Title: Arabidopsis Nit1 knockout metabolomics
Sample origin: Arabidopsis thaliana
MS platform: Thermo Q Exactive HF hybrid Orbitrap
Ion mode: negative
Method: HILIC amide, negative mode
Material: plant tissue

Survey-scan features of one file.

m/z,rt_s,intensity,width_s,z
100.9324,445,1.1e6,11,-
129.9747,445,8.2e5,5,-
99.0075,445,7.5e5,9,-
95.0126,445,6.7e5,9,-
90.0265,445,6.7e5,8,-
162.0480,445,5.2e5,9,-
181.0594,445,5.1e5,9,-
125.0233,445,5.0e5,9,1
159.0483,445,4.8e5,17,-
179.0646,445,3.4e5,9,-
403.1250,445,3.3e5,3,-
353.0728,445,3.0e5,9,-
60.5126,445,2.7e5,11,-
213.0877,445,2.6e5,3,-
73.0282,445,2.6e5,10,-
264.0727,445,2.5e5,10,-
203.0556,446,2.9e6,3,1
356.1214,446,4.7e5,2,-
101.0232,448,3.7e6,10,1
340.1250,448,1.6e6,3,1
112.9845,448,3.8e6,4,-
128.0342,448,3.8e6,10,-
128.9585,448,2.5e6,5,-
131.0339,448,2.1e6,5,1
149.0445,448,2.0e6,10,-
193.0534,448,1.8e6,6,1
173.0084,448,1.8e6,19,1
87.0075,448,1.3e6,3,1
373.1180,448,1.1e6,4,1
129.0182,448,1.1e6,4,-
129.9747,448,9.7e5,4,-
99.0075,448,9.1e5,3,1
283.0784,448,8.4e5,11,-
163.0239,448,7.7e5,13,1
202.0716,448,7.0e5,6,1
226.0647,448,6.7e5,9,-
383.0655,448,5.9e5,7,-
114.0266,448,5.2e5,9,1
144.0373,448,3.2e5,10,-
280.0473,448,2.9e5,2,-
83.0125,448,2.8e5,9,-
196.9464,448,2.4e5,17,-
368.1200,449,3.3e5,12,-
264.9346,449,2.7e5,4,-
160.0065,449,2.4e5,2,-
313.1143,449,2.1e6,11,1
341.1090,449,8.8e5,3,1
330.1043,449,5.5e5,4,-
358.0994,450,1.0e6,4,-
144.0768,451,4.2e5,3,-
146.9649,452,2.2e6,11,-
226.9961,452,1.5e6,3,1
236.0046,452,1.2e6,3,1
175.0604,452,5.1e5,2,-
534.0186,452,5.1e5,3,-
518.0445,452,4.6e5,3,1
303.0360,452,3.8e5,2,1
165.0396,452,3.6e5,11,-
112.0392,452,3.0e5,5,-
350.0731,452,2.7e5,2,1
513.2092,452,2.6e5,3,1
116.9273,452,2.3e5,12,-
363.1161,452,3.1e5,2,-
272.0625,453,2.1e6,3,1
245.0434,453,4.8e5,3,-
208.9854,453,2.6e5,3,-
160.0606,453,1.1e6,3,1
172.0607,453,5.9e5,5,1
352.1251,453,4.3e5,4,1
359.0991,453,2.8e5,2,-
163.0603,454,3.2e6,2,-
174.0162,454,4.9e5,3,-
146.0447,454,4.8e5,1,-
234.0230,454,2.7e5,2,-
142.9976,455,1.9e6,19,-
111.0076,455,3.5e5,23,-
99.0075,455,7.8e5,5,-
133.0656,455,5.3e5,4,-
175.0648,455,2.8e5,2,-
106.9796,456,7.4e5,2,-
116.0705,456,6.7e5,2,-
384.9356,456,4.8e5,4,-
452.9231,456,3.5e5,4,-
248.9604,456,1.6e6,4,1
316.9480,456,8.8e5,4,-
184.0583,456,4.8e5,3,-
181.0710,457,3.5e6,5,1
504.0292,457,2.3e6,5,1
131.0339,457,2.2e6,4,-
217.0328,457,2.0e6,4,1
309.1127,457,1.8e6,6,-
196.0221,457,1.5e6,5,-
278.0317,457,1.4e6,5,1
85.0282,457,1.2e6,6,-
116.0705,457,1.1e6,5,-
180.9723,457,1.0e6,4,-
243.0121,457,9.6e5,6,1
351.1564,457,5.1e5,5,-
384.0796,457,5.0e5,3,-
341.1091,457,5.0e5,4,-
227.0770,457,3.7e5,5,-
346.0192,457,3.6e5,5,-
227.0657,457,3.3e5,5,-
572.0167,457,3.2e5,6,-
179.0646,457,3.1e5,4,-
182.0428,457,3.0e5,4,-
176.0202,457,2.8e5,3,-
174.9675,457,2.5e5,5,-
95.0126,457,5.9e5,5,-
411.1123,457,3.2e5,4,-
231.0483,457,2.9e5,4,-
332.9818,457,2.5e5,5,-
490.0131,457,2.4e5,5,-
133.0131,458,1.8e6,2,-
296.1352,458,1.0e6,4,1
223.0280,458,4.3e5,4,-
214.0328,458,2.4e5,3,-
297.1191,458,3.3e6,4,1
129.0182,458,1.2e6,3,1
294.1197,458,7.7e5,3,-
310.1158,458,3.2e5,5,-
109.0101,458,2.3e5,3,-
422.0259,459,2.2e6,4,1
106.9796,459,1.4e6,5,-
226.0646,459,1.2e6,6,-
172.0971,459,9.8e5,6,-
99.0075,459,8.0e5,4,-
114.0548,459,5.2e5,4,-
125.0233,459,4.7e5,4,-
83.0125,459,3.7e5,5,-
390.0537,459,3.7e5,6,-
255.0722,459,3.6e5,6,-
122.0235,459,3.3e5,2,-
187.0719,459,2.9e5,3,-
376.0379,459,2.6e5,4,-
293.1243,459,2.4e5,5,-
204.0873,459,2.3e5,3,-
79.9560,459,2.3e5,5,-
191.0555,459,3.5e6,6,-
168.0327,459,3.1e6,3,-
285.0829,459,2.7e6,3,1
188.0558,459,2.7e6,4,1
323.1348,459,2.6e6,4,1
87.0075,459,2.4e6,4,-
338.1095,459,2.3e6,3,1
191.0191,459,2.2e6,3,-
133.0495,459,1.7e6,3,-
146.0448,459,1.7e6,3,-
158.0450,459,1.6e6,4,1
160.0606,459,1.6e6,3,-
215.0324,459,1.5e6,3,-
195.0327,459,1.3e6,4,-
133.0656,459,1.3e6,3,-
326.1095,459,1.3e6,3,1
447.1722,459,1.0e6,4,1
174.0162,459,9.0e5,4,-
193.0711,459,8.7e5,5,-
221.0486,459,8.6e5,3,-
313.1303,459,7.1e5,2,-
182.9904,459,7.0e5,5,-
299.0983,459,6.8e5,7,-
193.0348,459,6.8e5,4,-
173.0447,459,6.7e5,4,-
113.0344,459,5.7e5,3,-
142.0499,459,5.6e5,3,-
73.0281,459,4.9e5,5,-
426.1622,459,4.4e5,3,-
304.0675,459,3.7e5,5,-
321.0810,459,3.4e5,4,-
219.0507,459,3.4e5,3,-
167.0201,459,3.1e5,6,-
132.0291,459,3.0e5,2,-
177.0759,459,2.8e5,4,-
356.1203,459,2.7e5,3,-
293.0993,459,2.6e5,3,-
189.0762,459,2.6e5,5,-
102.0184,459,2.6e5,3,-
244.1189,459,2.5e5,3,-
361.0675,459,2.4e5,3,-
120.9953,459,2.3e5,2,-
242.0516,460,3.2e6,3,1
91.0024,460,1.8e6,6,-
145.0132,460,5.3e5,6,-
295.0671,460,4.8e5,3,-
403.1459,460,4.1e5,3,-
144.0293,460,3.9e5,5,-
253.0564,460,3.9e5,3,-
194.0486,460,3.8e5,4,-
213.0124,460,3.0e5,3,-
202.0174,460,2.6e5,3,-
302.0520,460,2.3e5,2,-
360.1138,460,9.3e5,4,-
238.0356,460,5.2e5,2,-
217.0292,460,3.0e5,2,-
325.0778,460,1.1e6,3,-
315.0935,461,1.8e6,3,1
185.0213,461,9.0e5,4,-
341.0727,461,6.5e5,4,-
373.1356,461,4.4e5,4,-
283.0672,461,3.2e5,3,-
